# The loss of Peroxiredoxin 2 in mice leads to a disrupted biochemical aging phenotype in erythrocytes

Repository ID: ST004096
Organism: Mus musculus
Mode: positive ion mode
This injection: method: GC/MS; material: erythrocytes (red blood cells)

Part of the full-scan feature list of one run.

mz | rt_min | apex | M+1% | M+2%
163.0 | 17.76 | 6.5e4 | - | -
354.7 | 17.76 | 8.3e4 | - | -
57.1 | 17.76 | 8.1e4 | - | -
398.9 | 17.78 | 7.2e4 | - | -
220.4 | 17.78 | 7.2e4 | - | -
204.9 | 17.78 | 1.4e5 | - | -
340.6 | 17.79 | 2.1e5 | - | -
415.1 | 17.79 | 1.1e5 | - | -
431.2 | 17.79 | 8.3e4 | 31 | 26
144.9 | 17.80 | 6.9e4 | - | -
280.5 | 17.80 | 1.3e5 | - | -
135.2 | 17.80 | 1.1e5 | - | -
279.3 | 17.80 | 7.8e4 | - | -
134.3 | 17.81 | 7.2e4 | - | -
72.4 | 17.82 | 3.0e5 | - | -
192.1 | 17.82 | 1.5e5 | - | -
190.6 | 17.82 | 1.2e5 | - | -
97.1 | 17.82 | 1.1e5 | - | -
357.2 | 17.82 | 6.9e4 | 39 | -
197.2 | 17.82 | 8.1e4 | - | -
145.3 | 17.82 | 6.9e4 | - | -
367.2 | 17.82 | 7.3e4 | - | -
219.1 | 17.83 | 6.8e4 | - | -
399.1 | 17.83 | 6.9e4 | - | -
264.5 | 17.84 | 7.2e4 | - | -
430.2 | 17.85 | 9.9e4 | - | -
269.1 | 17.85 | 8.3e4 | - | -
190.5 | 17.85 | 1.0e5 | - | -
95.2 | 17.85 | 7.6e4 | - | -
197.2 | 17.85 | 6.6e4 | - | -
206.1 | 17.86 | 2.3e5 | - | -
431.2 | 17.86 | 7.5e4 | - | -
205.4 | 17.86 | 1.5e5 | - | -
118.9 | 17.87 | 6.8e4 | - | -
354.7 | 17.87 | 1.3e5 | - | -
251.0 | 17.87 | 1.0e5 | - | -
59.1 | 17.87 | 9.9e4 | - | -
194.3 | 17.88 | 1.1e5 | - | -
117.1 | 17.88 | 7.1e4 | - | -
399.1 | 17.88 | 7.0e4 | - | -
203.5 | 17.89 | 8.4e4 | - | -
163.0 | 17.89 | 7.1e4 | - | -
177.2 | 17.90 | 1.1e5 | - | -
118.7 | 17.90 | 7.1e4 | - | -
429.8 | 17.91 | 8.2e4 | - | -
340.2 | 17.92 | 8.5e4 | - | -
280.4 | 17.92 | 1.9e5 | - | -
326.1 | 17.92 | 1.0e5 | - | -
78.1 | 17.92 | 7.6e4 | - | -
269.1 | 17.92 | 7.5e4 | 17 | -
279.6 | 17.92 | 6.9e4 | - | -
430.6 | 17.92 | 7.7e4 | - | -
268.1 | 17.92 | 7.1e4 | - | -
165.1 | 17.93 | 7.5e4 | - | -
205.7 | 17.93 | 2.0e5 | - | -
149.1 | 17.93 | 1.1e5 | - | -
176.1 | 17.94 | 7.9e4 | - | -
71.9 | 17.94 | 1.1e5 | - | -
177.0 | 17.94 | 1.0e5 | - | -
96.1 | 17.95 | 2.8e5 | - | -
430.2 | 17.95 | 1.0e5 | - | -
135.1 | 17.95 | 1.2e5 | - | -
354.8 | 17.95 | 1.2e5 | - | -
357.1 | 17.95 | 8.6e4 | - | -
223.1 | 17.95 | 6.6e4 | - | -
129.1 | 17.95 | 6.5e4 | - | -
81.2 | 17.95 | 7.1e4 | - | -
132.1 | 17.97 | 8.2e4 | - | -
69.2 | 17.97 | 7.6e4 | - | -
239.1 | 17.97 | 6.8e4 | - | -
133.3 | 17.98 | 1.4e5 | - | -
429.0 | 17.98 | 1.3e5 | - | -
146.1 | 17.99 | 1.3e5 | - | -
324.9 | 17.99 | 1.4e5 | - | -
135.3 | 17.99 | 8.8e4 | - | -
415.0 | 18.00 | 1.0e5 | - | -
251.1 | 18.00 | 8.0e4 | - | -
96.8 | 18.01 | 8.0e4 | - | -
165.1 | 18.01 | 7.5e4 | - | -
328.9 | 18.02 | 1.3e5 | - | -
